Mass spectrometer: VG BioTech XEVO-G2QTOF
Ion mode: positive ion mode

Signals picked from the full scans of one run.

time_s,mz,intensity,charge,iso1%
675,86.080,1.5e2,-,-
676,254.154,4.3e2,-,-
676,182.189,2.7e2,-,-
676,236.963,2.6e2,-,-
676,540.446,2.2e2,-,-
676,693.460,1.9e2,-,-
676,112.087,1.8e2,-,-
676,100.076,1.5e2,-,-
676,309.229,1.4e2,-,-
676,628.512,1.3e2,-,-
676,279.236,2.0e2,-,-
676,112.091,1.4e2,-,-
676,825.523,1.3e2,-,-
677,240.162,2.9e2,-,-
677,737.475,1.8e2,-,-
677,267.269,1.6e2,-,-
677,202.178,1.4e2,-,-
677,102.074,2.9e2,-,-
677,351.194,2.5e2,-,-
677,391.293,2.4e2,-,-
677,355.412,1.9e2,-,-
677,130.122,1.6e2,-,-
677,103.957,1.6e2,-,-
677,459.304,1.5e2,-,-
677,811.518,1.4e2,-,-
677,511.276,1.2e2,-,-
679,423.305,3.6e2,-,-
679,242.285,3.2e2,-,-
679,142.093,2.2e2,-,-
679,383.182,2.1e2,-,-
679,336.055,1.9e2,-,-
680,565.147,3.9e2,-,-
680,649.120,1.9e2,-,-
680,369.204,1.2e2,-,-
681,353.204,2.5e2,-,-
681,793.239,2.0e2,-,-
681,284.335,2.0e2,-,-
681,415.186,1.9e2,-,-
681,309.207,1.7e2,-,-
681,114.093,1.7e2,-,-
681,679.454,1.7e2,-,-
681,86.078,1.6e2,-,-
681,349.178,4.4e2,1,22
681,525.227,4.3e2,-,-
681,187.124,2.3e2,-,-
681,413.183,2.2e2,-,-
681,353.212,1.9e2,-,-
681,60.044,1.3e2,-,-
682,337.216,2.1e2,-,-
682,381.165,1.8e2,-,-
682,399.200,1.7e2,-,-
682,111.021,1.6e2,-,-
682,281.245,1.5e2,-,-
682,347.174,2.8e2,-,-
682,507.210,1.3e2,-,-
683,351.189,3.6e2,-,-
683,355.417,1.6e2,-,-
683,566.147,1.4e2,-,-
683,283.264,1.4e2,-,-
683,236.960,3.3e2,-,-
683,235.179,2.4e2,-,-
683,509.227,2.3e2,-,-
683,363.160,1.8e2,-,-
683,626.660,1.3e2,-,-
684,128.107,1.5e2,-,-
684,112.086,1.3e2,-,-
684,354.410,4.6e2,-,-
685,409.174,2.2e2,-,-
685,279.101,2.2e2,-,-
685,413.165,2.0e2,-,-
685,234.961,3.6e2,-,-
685,645.255,2.2e2,-,-
685,606.283,1.8e2,-,-
685,136.026,1.4e2,-,-
686,349.174,4.6e2,-,-
686,236.965,4.0e2,-,-
686,354.422,1.9e2,-,-
686,275.129,1.6e2,-,-
686,191.956,1.4e2,-,-
688,236.143,4.3e2,-,-
688,254.155,3.5e2,-,-
688,234.965,3.2e2,-,-
688,233.078,2.8e2,-,-
688,351.196,2.6e2,-,-
688,191.961,1.9e2,-,-
688,589.398,1.3e2,-,-
688,171.146,4.4e2,-,-
688,354.414,4.3e2,-,-
688,409.164,2.0e2,-,-
688,459.300,1.5e2,-,-
688,170.092,1.4e2,-,-
689,335.200,4.8e2,-,-
689,422.306,2.4e2,-,-
689,231.104,1.7e2,-,-
689,277.105,1.5e2,-,-
689,102.091,1.5e2,-,-
689,170.097,2.8e2,-,-
689,345.040,1.3e2,-,-
690,187.128,2.4e2,-,-
690,116.107,1.4e2,-,-
